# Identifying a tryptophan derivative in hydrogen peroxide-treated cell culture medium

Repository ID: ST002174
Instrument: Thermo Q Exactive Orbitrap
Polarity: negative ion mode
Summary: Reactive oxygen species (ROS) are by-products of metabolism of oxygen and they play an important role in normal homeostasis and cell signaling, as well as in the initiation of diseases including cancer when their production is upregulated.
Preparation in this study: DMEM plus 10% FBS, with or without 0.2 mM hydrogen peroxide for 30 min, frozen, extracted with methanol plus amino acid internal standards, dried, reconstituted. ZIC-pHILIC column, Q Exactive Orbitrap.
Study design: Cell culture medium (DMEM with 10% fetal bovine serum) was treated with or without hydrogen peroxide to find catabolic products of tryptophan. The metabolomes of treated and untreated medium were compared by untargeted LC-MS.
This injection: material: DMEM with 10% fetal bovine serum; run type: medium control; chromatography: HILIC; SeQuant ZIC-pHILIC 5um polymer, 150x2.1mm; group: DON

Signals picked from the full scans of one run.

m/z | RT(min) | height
226.2681 | 10.59 | 1.7e4
88.0029 | 10.59 | 1.6e4
152.9949 | 10.62 | 1.7e5
192.9877 | 10.62 | 1.7e5
328.1167 | 10.62 | 1.2e5
428.1094 | 10.62 | 1.1e5
316.1167 | 10.62 | 1.0e5
513.1990 | 10.62 | 8.5e4
167.0106 | 10.62 | 7.9e4
103.9978 | 10.62 | 7.1e4
575.2004 | 10.62 | 6.7e4
302.1011 | 10.62 | 5.4e4
127.0390 | 10.62 | 4.7e4
317.1119 | 10.62 | 4.7e4
340.0778 | 10.62 | 4.1e4
199.1698 | 10.62 | 3.9e4
151.0156 | 10.62 | 3.7e4
376.1380 | 10.62 | 3.5e4
176.0087 | 10.62 | 3.4e4
282.0921 | 10.62 | 3.0e4
346.1275 | 10.62 | 2.9e4
226.9634 | 10.62 | 2.8e4
97.0396 | 10.62 | 2.5e4
662.1041 | 10.62 | 2.2e4
167.0569 | 10.62 | 1.9e4
375.1542 | 10.64 | 1.6e5
101.0597 | 10.64 | 9.2e4
253.9147 | 10.64 | 8.9e4
158.0300 | 10.64 | 4.3e4
360.0697 | 10.64 | 3.4e4
693.2641 | 10.64 | 3.3e4
203.0555 | 10.64 | 3.1e4
300.0855 | 10.64 | 2.8e4
207.0035 | 10.64 | 2.2e4
352.0838 | 10.64 | 2.0e4
185.1540 | 10.64 | 1.9e4
237.0018 | 10.64 | 1.8e4
83.0114 | 10.64 | 1.7e4
306.1003 | 10.67 | 8.7e4
251.9177 | 10.67 | 6.6e4
130.0499 | 10.67 | 4.2e4
171.0467 | 10.67 | 3.8e4
174.0077 | 10.67 | 3.8e4
72.0079 | 10.67 | 3.5e4
298.0204 | 10.67 | 3.4e4
119.0469 | 10.67 | 3.2e4
402.0787 | 10.67 | 2.8e4
305.1039 | 10.67 | 2.6e4
77.0274 | 10.67 | 1.9e4
126.0550 | 10.67 | 1.8e4
118.0729 | 10.70 | 8.5e4
91.0389 | 10.70 | 6.6e4
259.0911 | 10.70 | 6.6e4
82.0287 | 10.70 | 5.0e4
158.0426 | 10.70 | 4.6e4
122.0570 | 10.70 | 2.8e4
312.0469 | 10.70 | 2.3e4
311.1100 | 10.70 | 1.6e4
387.1657 | 10.73 | 3.5e4
165.0560 | 10.75 | 1.3e5
292.0164 | 10.75 | 9.9e4
200.0535 | 10.75 | 5.0e4
131.0452 | 10.75 | 2.8e4
152.0433 | 10.75 | 2.6e4
212.0536 | 10.75 | 2.3e4
271.1026 | 10.75 | 2.2e4
264.1017 | 10.75 | 1.9e4
411.1656 | 10.75 | 1.7e4
200.0408 | 10.75 | 1.6e4
310.1257 | 10.78 | 7.5e4
121.0039 | 10.78 | 5.7e4
125.8981 | 10.80 | 1.3e5
91.0389 | 10.80 | 7.2e4
127.8963 | 10.80 | 6.8e4
121.0529 | 10.80 | 6.4e4
376.1018 | 10.80 | 5.1e4
158.1258 | 10.80 | 1.6e4
210.9312 | 10.83 | 1.3e5
94.9631 | 10.83 | 6.1e4
187.0004 | 10.83 | 3.2e4
345.0828 | 10.83 | 3.2e4
94.9965 | 10.85 | 6.7e4
116.9275 | 10.85 | 5.7e4
174.9540 | 10.85 | 3.5e4
137.0347 | 10.85 | 3.1e4
337.0389 | 10.85 | 2.7e4
154.0273 | 10.85 | 2.7e4
286.9121 | 10.85 | 2.5e4
122.9665 | 10.85 | 2.0e4
236.0773 | 10.87 | 1.2e5
173.0447 | 10.87 | 7.9e4
156.9810 | 10.87 | 7.0e4
286.0471 | 10.87 | 4.8e4
328.0276 | 10.87 | 4.4e4
194.9392 | 10.87 | 3.8e4
155.0584 | 10.87 | 3.4e4
77.0383 | 10.87 | 2.2e4
139.9745 | 10.87 | 1.9e4
183.0267 | 10.87 | 1.7e4
421.0760 | 10.87 | 1.7e4
89.0363 | 10.90 | 1.6e5
107.0352 | 10.90 | 1.5e5
176.0433 | 10.90 | 1.0e5
162.0693 | 10.90 | 9.7e4
91.0290 | 10.90 | 4.6e4
93.0447 | 10.90 | 3.7e4
122.0348 | 10.90 | 3.1e4
100.0556 | 10.90 | 2.5e4
268.1038 | 10.90 | 1.9e4
272.1109 | 10.90 | 1.9e4
185.0546 | 10.92 | 7.2e4
162.0756 | 10.92 | 4.3e4
245.0276 | 10.92 | 2.7e4
298.9898 | 10.92 | 2.4e4
340.1250 | 10.92 | 2.1e4
141.9793 | 10.92 | 1.9e4
317.0002 | 10.92 | 1.8e4
141.0034 | 10.94 | 1.1e5
261.0591 | 10.94 | 3.3e4
267.0852 | 10.94 | 2.6e4
416.1413 | 10.94 | 2.5e4
120.0373 | 10.94 | 2.4e4
438.9849 | 10.94 | 2.3e4
349.1617 | 10.94 | 2.3e4
118.0791 | 10.94 | 2.2e4
143.0009 | 10.94 | 2.0e4
203.0167 | 10.94 | 2.0e4
153.0160 | 10.96 | 1.3e5
149.0445 | 10.96 | 1.2e5
381.1019 | 10.96 | 1.0e5
201.0375 | 10.96 | 7.0e4
82.9530 | 10.96 | 5.9e4
270.0953 | 10.96 | 4.9e4
239.0226 | 10.96 | 4.8e4
463.0942 | 10.96 | 4.4e4
72.0160 | 10.96 | 3.7e4
321.0804 | 10.96 | 3.6e4
186.0513 | 10.96 | 3.2e4
217.0026 | 10.96 | 3.0e4
276.0395 | 10.96 | 3.0e4
110.0713 | 10.96 | 2.6e4
299.0984 | 10.96 | 2.5e4
148.9902 | 10.96 | 2.5e4
163.0346 | 10.96 | 2.3e4
277.0329 | 10.96 | 2.0e4
221.0118 | 10.96 | 1.9e4
130.6218 | 10.96 | 1.9e4
390.1444 | 10.96 | 1.7e4
67.9902 | 10.96 | 1.6e4
85.0284 | 10.98 | 1.6e5
73.0284 | 10.98 | 7.7e4
98.9927 | 10.98 | 1.6e4
87.0077 | 11.01 | 1.4e5
107.0352 | 11.01 | 1.2e5
293.0102 | 11.01 | 1.1e5
145.0497 | 11.01 | 1.1e5
215.0888 | 11.01 | 1.0e5
94.9961 | 11.01 | 6.8e4
125.0233 | 11.01 | 4.7e4
295.0072 | 11.01 | 4.1e4
205.0520 | 11.01 | 3.9e4
204.0169 | 11.01 | 3.6e4
89.0383 | 11.01 | 2.5e4
99.0440 | 11.01 | 2.4e4
179.0985 | 11.01 | 2.2e4
163.1101 | 11.01 | 1.9e4
216.9724 | 11.01 | 1.7e4
547.1698 | 11.03 | 1.3e5
95.0127 | 11.03 | 7.9e4
250.0438 | 11.03 | 6.2e4
188.0557 | 11.03 | 5.5e4
323.1104 | 11.03 | 4.2e4
445.0832 | 11.03 | 3.8e4
546.1736 | 11.03 | 3.6e4
332.1218 | 11.03 | 3.4e4
189.0527 | 11.03 | 3.2e4
320.0291 | 11.03 | 2.8e4
83.0127 | 11.03 | 2.7e4
231.0620 | 11.03 | 1.9e4
85.9985 | 11.03 | 1.8e4
184.0608 | 11.03 | 1.8e4
465.1745 | 11.03 | 1.8e4
288.0760 | 11.06 | 8.0e4
240.0618 | 11.06 | 7.4e4
93.0335 | 11.06 | 6.2e4
360.0112 | 11.06 | 5.1e4
108.0114 | 11.06 | 4.2e4
244.0267 | 11.06 | 3.6e4
144.0374 | 11.06 | 3.4e4
288.0832 | 11.06 | 2.9e4
223.7979 | 11.06 | 2.7e4
326.2282 | 11.06 | 2.5e4
119.0352 | 11.06 | 2.4e4
359.0715 | 11.06 | 2.3e4
228.0491 | 11.06 | 2.3e4
156.0656 | 11.06 | 2.3e4
97.0284 | 11.06 | 2.2e4
71.0018 | 11.06 | 1.8e4
228.0616 | 11.08 | 1.3e5
330.1422 | 11.08 | 1.1e5
